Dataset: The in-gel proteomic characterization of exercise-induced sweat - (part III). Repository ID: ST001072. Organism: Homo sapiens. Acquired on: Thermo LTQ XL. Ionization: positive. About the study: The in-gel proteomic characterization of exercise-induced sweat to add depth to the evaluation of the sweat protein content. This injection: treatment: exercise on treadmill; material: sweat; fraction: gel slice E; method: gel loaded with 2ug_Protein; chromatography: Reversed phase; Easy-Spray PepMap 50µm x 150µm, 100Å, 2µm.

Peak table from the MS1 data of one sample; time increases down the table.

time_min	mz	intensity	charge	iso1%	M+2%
39.35	968.458	3.2e4	-	-	-
39.46	1001.534	2.0e5	2	79	-
39.46	827.686	1.9e5	2	70	-
39.46	827.436	1.4e5	2	107	-
39.46	1065.585	1.2e5	-	-	-
39.46	605.303	1.0e5	-	-	-
39.46	1058.076	8.5e4	-	-	-
39.46	1209.599	8.4e4	-	-	-
39.46	827.187	8.1e4	-	-	-
39.46	600.650	7.1e4	-	-	-
39.46	1108.918	6.5e4	-	-	-
39.46	994.509	6.3e4	-	-	-
39.46	758.413	5.7e4	-	-	-
39.46	921.952	4.9e4	-	-	-
39.46	932.478	4.8e4	-	-	-
39.46	944.021	3.6e4	-	-	-
39.46	1211.983	3.5e4	-	-	-
39.46	661.844	3.2e4	-	-	-
39.46	1201.688	3.2e4	-	-	-
39.46	1233.138	1.7e4	-	-	-
39.46	719.356	1.7e4	-	-	-
39.55	1008.542	2.9e5	2	95	-
39.55	831.440	2.4e5	-	-	-
39.55	831.189	1.9e5	-	-	-
39.55	910.962	1.7e5	2	105	-
39.55	728.429	1.5e5	-	-	-
39.55	682.372	1.3e5	3	178	-
39.55	779.951	1.3e5	-	-	-
39.55	1034.046	1.2e5	2	78	-
39.55	371.171	1.1e5	-	-	-
39.55	712.365	9.8e4	-	-	-
39.55	1010.042	8.5e4	-	-	-
39.55	470.238	8.2e4	-	-	-
39.55	1275.709	7.9e4	-	-	-
39.55	770.403	7.5e4	-	-	-
39.55	846.414	7.4e4	-	-	-
39.55	918.943	6.6e4	2	140	-
39.55	952.030	5.8e4	-	-	-
39.55	890.966	5.5e4	2	118	-
39.55	926.931	4.6e4	-	-	-
39.55	1187.643	3.5e4	-	-	-
39.55	1090.587	2.3e4	-	-	-
39.55	560.339	1.7e4	-	-	-
39.55	1164.532	1.6e4	-	-	-
39.67	786.905	1.1e5	-	-	-
39.79	879.678	2.0e5	-	-	-
39.79	879.929	1.9e5	-	-	-
39.79	879.176	9.2e4	1	89	-
39.93	840.190	2.0e5	-	-	-
39.93	983.996	8.3e4	-	-	-
39.93	1310.991	2.7e4	-	-	-
40.20	1108.542	1.9e5	-	-	-
40.20	1415.640	5.5e4	-	-	-
40.20	1351.615	2.6e4	1	73	-
40.33	1035.509	1.3e5	-	-	-
40.33	1357.453	4.2e4	-	-	-
40.33	1628.743	3.0e4	-	-	-
40.33	1559.118	2.7e4	-	-	-
40.33	1401.628	2.6e4	-	-	-
40.46	1311.655	7.4e4	-	-	-
40.46	1312.326	5.6e4	-	-	-
40.46	1412.833	3.8e4	-	-	-
40.46	1353.123	3.7e4	-	-	-
40.46	1299.265	3.3e4	-	-	-
40.46	1372.621	2.7e4	-	-	-
40.46	1384.297	2.0e4	-	-	-
40.60	1340.007	5.4e4	-	-	-
40.60	1436.248	4.7e4	-	-	-
40.60	1412.631	4.4e4	1	56	-
40.60	1296.431	3.3e4	-	-	-
40.60	512.196	2.8e4	-	-	-
40.60	1359.789	2.1e4	2	155	-
40.73	832.938	1.7e5	-	-	-
40.73	1392.466	1.4e5	-	-	-
40.73	1406.833	1.0e5	-	-	-
40.73	1407.235	9.7e4	-	-	-
40.73	1392.633	9.7e4	-	-	-
40.73	833.190	8.8e4	-	-	-
40.73	1416.640	7.4e4	-	-	-
40.73	1409.835	5.9e4	1	52	-
40.73	1552.745	5.5e4	-	-	-
40.73	1551.243	5.4e4	-	-	-
40.73	1339.806	3.9e4	-	-	-
40.73	1413.428	3.6e4	-	-	-
40.73	367.142	2.5e4	-	-	-
40.86	1333.605	1.1e5	-	-	-
40.86	1334.006	9.4e4	-	-	-
40.86	1407.033	8.3e4	-	-	-
40.86	1357.954	5.0e4	-	-	-
40.86	1369.417	4.6e4	-	-	-
40.86	1358.120	2.7e4	-	-	-
40.95	445.207	2.8e5	-	-	-
40.95	1260.495	2.6e5	-	-	-
40.95	635.729	2.6e5	-	-	-
40.95	480.726	2.0e5	-	-	-
41.04	1114.252	2.4e5	-	-	-
41.04	898.964	9.4e4	-	-	-
41.10	924.433	2.9e5	2	102	-
41.10	1197.620	2.1e5	-	-	-
41.10	932.929	1.9e5	1	57	-
41.10	905.455	1.5e5	-	-	-
41.10	1382.134	1.1e5	-	-	-
41.10	1392.964	1.0e5	-	-	-
41.10	1486.492	9.1e4	-	-	-
41.10	1479.656	8.2e4	-	-	-
41.10	1393.297	7.9e4	-	-	-
41.10	1366.820	7.5e4	-	-	-
41.17	918.431	2.7e5	-	-	-
41.17	1410.234	1.7e5	-	-	-
41.17	923.430	1.6e5	-	-	-
41.17	938.407	1.2e5	-	-	-
41.17	1399.026	6.7e4	-	-	-
41.17	1332.109	5.8e4	-	-	-
41.26	879.680	2.8e5	-	-	-
41.26	879.177	1.1e5	-	-	-
41.35	843.939	2.5e5	-	-	-
41.35	1412.636	8.8e4	-	-	-
41.35	1337.608	7.9e4	-	-	-
41.35	1381.301	7.2e4	-	-	-
41.46	1625.343	2.9e5	1	31	-
41.46	1357.123	2.5e5	-	-	-
41.46	1625.944	2.2e5	-	-	-
41.46	1628.545	1.9e5	-	-	-
41.46	1347.950	1.9e5	-	-	-
41.46	1379.131	1.9e5	-	-	-
41.46	1355.454	1.3e5	-	-	-
41.46	1356.959	1.3e5	3	163	-
41.46	1348.614	1.3e5	-	-	-
41.46	1654.752	1.2e5	-	-	-
41.46	1348.279	1.2e5	-	-	-
41.46	1415.642	1.1e5	-	-	-
41.46	1617.133	1.1e5	-	-	-
41.46	1695.569	1.0e5	-	-	-
41.46	1620.739	9.6e4	-	-	-
41.46	1392.464	6.7e4	-	-	-
41.46	836.689	4.8e4	-	-	-
41.57	1293.933	2.9e5	-	-	-
41.57	1163.102	2.5e5	-	-	-
41.57	1294.100	2.4e5	-	-	-
41.57	1293.764	2.4e5	-	-	-
41.57	1162.702	2.3e5	-	-	-
41.57	1552.916	2.1e5	-	-	-
41.57	1294.433	2.1e5	-	-	-
41.57	969.085	1.9e5	-	-	-
41.57	1296.601	1.6e5	-	-	-
41.57	1320.939	1.5e5	-	-	-
41.57	1162.500	1.5e5	-	-	-
41.57	1357.455	1.3e5	-	-	-
41.57	1331.775	1.3e5	-	-	-
41.57	1551.914	1.2e5	-	-	-
41.57	1296.767	1.2e5	-	-	-
41.57	1625.140	1.1e5	1	148	-
41.57	1587.728	9.9e4	-	-	-
41.57	1369.416	8.1e4	-	-	-
41.57	1359.954	6.9e4	-	-	-
41.70	1359.114	7.2e4	-	-	-
41.70	1356.786	5.5e4	-	-	-
41.82	1357.787	1.1e5	-	-	-
41.82	1355.621	7.8e4	-	-	-
41.82	1350.785	6.6e4	-	-	-
41.89	1174.556	2.7e5	-	-	-
41.89	914.907	2.6e5	-	-	-
41.89	1741.350	2.5e5	2	190	-
41.89	844.461	2.3e5	-	-	-
41.89	1410.034	2.2e5	-	-	-
41.89	880.915	2.2e5	-	-	-
41.89	1176.890	1.9e5	-	-	-
41.89	1176.560	1.9e5	-	-	-
41.89	1555.517	1.8e5	-	-	-
41.89	1168.564	1.7e5	3	236	-
41.89	1409.431	1.4e5	1	69	-
41.89	1035.501	1.3e5	-	-	-
41.89	1441.148	8.9e4	-	-	-
41.89	1143.533	8.6e4	-	-	-
41.89	1626.548	7.4e4	-	-	-
41.89	361.158	6.5e4	-	-	-
41.89	1658.160	5.3e4	-	-	-
41.89	1416.806	5.2e4	-	-	-
41.97	881.167	2.4e5	-	-	-
41.97	1336.808	1.9e5	-	-	-
41.97	1357.620	1.5e5	-	-	-
41.97	1502.871	1.4e5	-	-	-
41.97	1336.609	1.3e5	-	-	-
41.97	1502.671	1.3e5	-	-	-
41.97	1369.618	1.3e5	-	-	-
41.97	1409.235	1.1e5	-	-	-
41.97	1439.245	8.0e4	-	-	-
41.97	1401.230	6.1e4	-	-	-
42.08	1476.665	2.8e5	-	-	-
42.08	1790.802	2.1e5	-	-	-
42.08	1403.029	1.8e5	-	-	-
42.08	1439.047	1.7e5	-	-	-
42.08	1476.863	1.7e5	-	-	-
42.08	1408.632	1.6e5	1	122	73
42.08	1476.063	1.5e5	1	112	-
42.08	1405.031	1.2e5	-	-	-
42.08	1337.209	1.2e5	-	-	-
42.08	1440.647	1.0e5	-	-	-
42.08	1842.074	1.0e5	-	-	-
42.08	1477.263	1.0e5	-	-	-
